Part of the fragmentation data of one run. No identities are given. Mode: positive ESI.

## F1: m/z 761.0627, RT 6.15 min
125.0007(432)
184.0738(10000)
185.0769(3161)
186.0784(1153)

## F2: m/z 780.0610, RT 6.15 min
184.0733(4460)
185.0768(842)
597.4868(561)
721.4881(421)
758.5684(7778)
759.5759(10000)
760.5693(2295)
760.6085(540)

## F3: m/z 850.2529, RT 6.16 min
207.0301(469)
221.0795(264)
223.0650(664)
267.0002(913)
281.0512(1214)
297.0736(434)
341.0182(942)
355.0710(6470)
371.1003(3345)
371.1305(343)
429.0905(1930)
445.1195(2483)
503.1177(1505)
519.1458(776)
815.2186(1481)
850.2542(10000)

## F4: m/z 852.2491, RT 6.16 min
266.9992(500)
281.0503(443)
341.0172(499)
343.0128(572)
355.0691(2114)
356.0635(572)
357.0714(1995)
371.0969(1075)
372.1049(1082)
373.0999(1396)
430.0943(473)
431.0870(822)
445.1172(506)
447.1227(907)
505.1038(890)
817.1779(429)
817.2330(420)
852.2479(10000)

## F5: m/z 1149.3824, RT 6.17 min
184.0729(1154)
722.4831(403)
758.5690(10000)
759.5703(3147)
760.5715(597)
780.5554(4387)
781.5522(3948)
782.5682(5386)

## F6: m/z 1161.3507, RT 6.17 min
184.0734(2200)
621.5030(414)
722.4791(1486)
745.4822(1509)
746.4833(1360)
747.4777(1058)
758.5697(9946)
759.5691(6523)
760.5620(508)
780.5407(9985)
781.5605(8965)
782.5651(10000)
783.5618(2991)
783.5812(1238)
804.5444(6401)
805.5442(2771)
806.5659(2668)
1161.3344(8477)

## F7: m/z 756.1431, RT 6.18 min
125.0030(410)
184.0729(10000)

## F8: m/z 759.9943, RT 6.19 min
125.0003(551)
184.0730(10000)
185.0764(2127)

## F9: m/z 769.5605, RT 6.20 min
184.0734(3362)
597.4861(1301)
721.4781(1616)
758.5650(10000)
759.5668(547)
760.5807(469)
761.5806(421)

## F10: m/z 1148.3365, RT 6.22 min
721.4768(628)
758.5749(7104)
780.5472(10000)
1148.3447(3674)

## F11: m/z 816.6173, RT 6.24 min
184.0734(2819)
758.5679(10000)

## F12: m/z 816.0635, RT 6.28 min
184.0730(2437)
185.0739(218)
502.3137(424)
502.3372(603)
504.3451(1625)
505.3492(621)
526.3343(409)
625.5059(436)
629.5495(328)
630.5524(895)
674.4193(246)
758.5665(1622)
759.5756(4268)
808.5778(248)
810.5797(186)
816.0583(10000)

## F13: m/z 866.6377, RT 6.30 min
184.0734(1318)
808.5845(10000)
866.6328(2429)

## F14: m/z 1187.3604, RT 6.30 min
184.0737(1000)
623.4987(579)
747.4998(522)
747.5680(547)
772.5855(417)
784.5841(7593)
806.5673(10000)
808.5815(414)
1187.3613(3752)

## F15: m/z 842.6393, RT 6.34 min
184.0732(1412)
784.5843(10000)
842.6337(2367)

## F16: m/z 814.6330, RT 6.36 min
184.0738(1638)
629.5499(825)
755.5001(385)
758.5693(4817)
814.6251(10000)

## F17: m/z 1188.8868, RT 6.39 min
184.0716(1114)
766.5674(628)
773.5839(487)
784.5814(10000)
785.5864(5142)
786.5970(684)
792.5749(426)
806.5634(937)
807.5632(879)
807.5914(732)
808.5776(5103)
809.5865(2327)

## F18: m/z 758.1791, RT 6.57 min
184.0735(10000)

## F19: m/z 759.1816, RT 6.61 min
184.0728(10000)
185.0759(1351)

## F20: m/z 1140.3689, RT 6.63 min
184.0656(889)
760.5510(4458)
760.5870(10000)
760.6086(3433)
761.5910(1085)

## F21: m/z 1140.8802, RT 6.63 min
184.0701(2202)
760.5793(10000)
760.6076(1268)
761.5587(2800)
761.5901(5151)
782.5570(681)
835.5985(704)
856.5642(713)

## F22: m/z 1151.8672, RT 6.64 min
184.0608(401)
184.0766(1559)
599.5049(723)
760.5468(905)
760.5894(10000)
761.5637(2083)
761.5956(6387)
782.5613(8584)
782.5942(2617)
783.5605(1699)
783.5919(919)
856.6034(576)

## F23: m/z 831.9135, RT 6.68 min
184.0739(6188)
185.0761(594)
773.6077(925)
786.5992(1160)
787.5981(1198)
810.5988(10000)
811.6014(7919)

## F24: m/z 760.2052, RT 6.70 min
184.0728(10000)
185.0743(459)
223.0663(594)
267.0001(827)
281.0504(1099)
341.0186(726)
355.0703(4619)
371.1019(4715)
429.0863(1464)
445.1210(1407)
760.2004(7437)

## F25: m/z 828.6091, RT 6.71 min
184.0746(1619)
185.0788(106)
770.5775(133)
770.6143(1774)
772.5730(145)
810.5944(148)
811.6024(687)
812.6025(149)
828.6115(10000)

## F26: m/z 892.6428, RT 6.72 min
184.0677(5464)
186.0735(856)
526.3358(4199)
810.5648(2083)
810.5821(6105)
834.6084(5739)
836.5989(2118)
836.6184(5293)
836.6522(1210)
874.6557(3248)
874.6770(3402)
874.6910(5569)
892.6501(10000)

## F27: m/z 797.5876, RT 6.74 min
184.0727(6845)
185.0776(1300)
625.5112(1036)
749.5174(2814)
786.5669(1236)
786.6031(10000)
787.5974(993)
788.6042(1183)
789.5836(426)
790.6243(664)

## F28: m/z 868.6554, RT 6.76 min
184.0743(1305)
810.6014(10000)
868.6490(1525)

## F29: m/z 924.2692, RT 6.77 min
184.0749(421)
207.0325(211)
221.0837(291)
223.0670(293)
267.0024(400)
281.0507(1204)
297.0766(591)
341.0225(934)
355.0676(2646)
371.0999(2139)
429.0841(1522)
445.1202(1240)
519.1289(1078)
836.6006(283)
889.1920(146)
889.2531(1460)
924.2617(10000)

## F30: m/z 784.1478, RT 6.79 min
184.0726(10000)

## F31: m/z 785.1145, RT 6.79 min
125.0001(405)
184.0732(10000)
185.0754(1533)

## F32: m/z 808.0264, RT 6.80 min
184.0721(4934)
625.5187(839)
749.5057(969)
786.6003(9780)
787.5991(10000)
788.6048(2458)

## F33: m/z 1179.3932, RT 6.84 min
184.0727(687)
651.5453(565)
774.5985(440)
786.6002(10000)
787.5974(592)
788.6258(711)
808.6091(720)
1179.3899(1322)

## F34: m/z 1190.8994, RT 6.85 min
184.0699(646)
758.5867(254)
774.5942(2010)
775.5946(642)
775.6221(257)
786.5720(1444)
786.6003(2328)
786.6205(2069)
787.5719(1035)
787.5999(949)
787.6254(604)
796.5647(434)
797.6028(521)
808.5873(5288)
809.5831(2581)
812.6103(394)
1190.8824(10000)

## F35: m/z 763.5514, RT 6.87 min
184.0740(10000)
185.0774(2169)
385.2766(2385)
386.2757(2612)
578.5029(548)
578.5250(730)
616.1912(565)
744.5928(414)
761.1129(838)
763.5475(8092)

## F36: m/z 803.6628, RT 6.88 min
184.0737(2493)
185.0774(240)
744.5903(526)
745.5932(5889)
803.6548(10000)

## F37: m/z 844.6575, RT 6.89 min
184.0734(1862)
786.6003(10000)
788.6130(1437)
844.6492(7417)

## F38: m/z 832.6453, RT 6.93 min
184.0750(5396)
185.0773(1231)
506.3620(2722)
507.3595(2726)
529.3433(2494)
603.5500(881)
604.5367(2159)
630.5584(1080)
649.5127(3197)
689.9653(1836)
690.4684(1554)
745.5600(1370)
773.4941(997)
773.5257(897)
774.5646(948)
774.6058(10000)
812.6161(7920)
814.6384(921)

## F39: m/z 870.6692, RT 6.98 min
184.0737(1060)
812.6165(10000)
870.6671(2102)

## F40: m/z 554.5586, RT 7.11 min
253.2728(420)
264.2692(2578)
265.2732(4341)
266.2765(2112)
283.2837(520)
518.5217(980)
536.5328(10000)

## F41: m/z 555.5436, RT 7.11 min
264.2693(1400)
265.2734(3267)
266.2766(3167)
267.2771(1194)
283.2859(462)
519.5168(651)
535.5153(635)
536.5272(430)
537.5344(10000)
555.5463(2502)

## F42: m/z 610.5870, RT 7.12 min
59.0640(2335)
264.2522(400)
311.2566(217)
312.2639(577)
313.2713(653)
337.2790(361)
338.2770(782)
339.2770(702)
369.3481(378)
534.5377(284)
574.4951(236)
575.4932(4534)
593.5117(659)
610.5847(10000)

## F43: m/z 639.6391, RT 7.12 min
88.1145(4280)
264.2698(551)
510.1733(2681)
534.5336(2058)
552.5376(399)
566.2638(403)
621.2775(634)
622.2902(846)
622.3107(2810)
622.3378(1375)
622.4168(1481)
639.6380(10000)

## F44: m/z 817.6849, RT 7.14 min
184.0736(2690)
185.0782(139)
465.3418(434)
676.5289(128)
758.6005(121)
759.6379(1002)
788.6153(305)
789.5817(154)
799.6711(470)
811.5850(125)
811.6056(156)
812.6044(130)
815.0334(141)
817.6789(10000)

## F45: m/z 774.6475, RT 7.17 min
164.0063(422)
184.0738(10000)
185.0756(2109)
186.0742(653)
463.2274(407)
633.5279(1480)
731.4933(3693)

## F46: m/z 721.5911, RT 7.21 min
579.5347(1244)
580.5367(10000)

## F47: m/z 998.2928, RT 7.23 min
221.0852(151)
223.0624(184)
267.0012(299)
281.0530(770)
297.0816(98)
341.0182(920)
355.0696(2191)
371.1008(2238)
415.0409(121)
429.0869(1791)
445.1210(1377)
503.1059(987)
519.1404(390)
947.2148(167)
963.2519(1218)
998.2863(10000)

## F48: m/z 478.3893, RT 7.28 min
88.1141(10000)
461.2990(1123)
478.3839(2573)

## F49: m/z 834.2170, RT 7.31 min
184.0746(283)
207.0355(224)
223.0632(470)
266.9959(588)
281.0496(794)
297.0840(469)
341.0161(925)
355.0715(3110)
371.0997(3628)
429.0876(1490)
445.1178(1493)
447.1033(425)
503.1191(174)
650.5831(1312)
651.5850(249)
774.5746(1536)
775.5685(221)
834.2210(10000)

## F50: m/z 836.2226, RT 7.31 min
281.0543(386)
283.0466(367)
343.0148(277)
355.0728(1351)
356.0694(740)
357.0696(939)
371.1003(1427)
372.1052(645)
373.1018(1168)
429.0909(315)
445.1218(405)
447.1170(661)
652.5836(380)
776.5712(398)
777.5449(334)
811.6642(341)
834.6432(319)
836.2108(10000)

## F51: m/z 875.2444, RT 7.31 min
59.0642(1080)
86.0964(401)
184.0744(7372)
816.5851(926)
816.6350(6641)
875.2509(10000)

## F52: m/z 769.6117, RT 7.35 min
262.2614(412)
606.5458(1879)
610.5846(838)
610.6058(1989)
628.5431(3733)
628.5602(531)
628.5987(10000)
709.5149(677)
710.4887(678)
710.5269(2372)
726.5047(457)
751.6003(1576)
751.6398(929)

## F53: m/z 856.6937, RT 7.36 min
184.0744(1763)
737.5676(1189)
795.6218(611)
796.6219(1059)
796.6434(2411)
797.5120(414)
797.6150(408)
798.6353(10000)

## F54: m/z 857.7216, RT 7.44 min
184.0734(1814)
799.6675(10000)
857.7155(2922)

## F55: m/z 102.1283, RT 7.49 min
58.0692(1076)
60.0488(10000)
60.0838(1309)
74.0987(749)
102.1296(9443)

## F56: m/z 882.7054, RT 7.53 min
184.0705(978)
822.6442(1139)
824.6550(10000)
882.6946(1866)

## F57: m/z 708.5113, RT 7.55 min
439.2013(531)
495.2646(2104)
551.3264(2795)
607.3929(3975)
663.4551(6191)
708.5090(10000)

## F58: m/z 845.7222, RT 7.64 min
184.0731(1954)
787.6693(10000)
845.7206(1803)

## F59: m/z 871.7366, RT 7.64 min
184.0727(1807)
813.6834(10000)
871.7395(1271)

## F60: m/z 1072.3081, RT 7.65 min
221.0860(114)
223.0634(80)
266.9982(138)
281.0500(476)
295.1031(79)
297.0860(112)
341.0162(510)
355.0695(1840)
371.1009(1605)
415.0358(144)
429.0898(1088)
445.1188(1163)
503.1086(549)
519.1356(249)
577.1299(207)
1021.2438(103)
1037.2710(1135)
1072.3074(10000)

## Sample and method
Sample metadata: run type: pooled QC; method: positive ion mode
Study: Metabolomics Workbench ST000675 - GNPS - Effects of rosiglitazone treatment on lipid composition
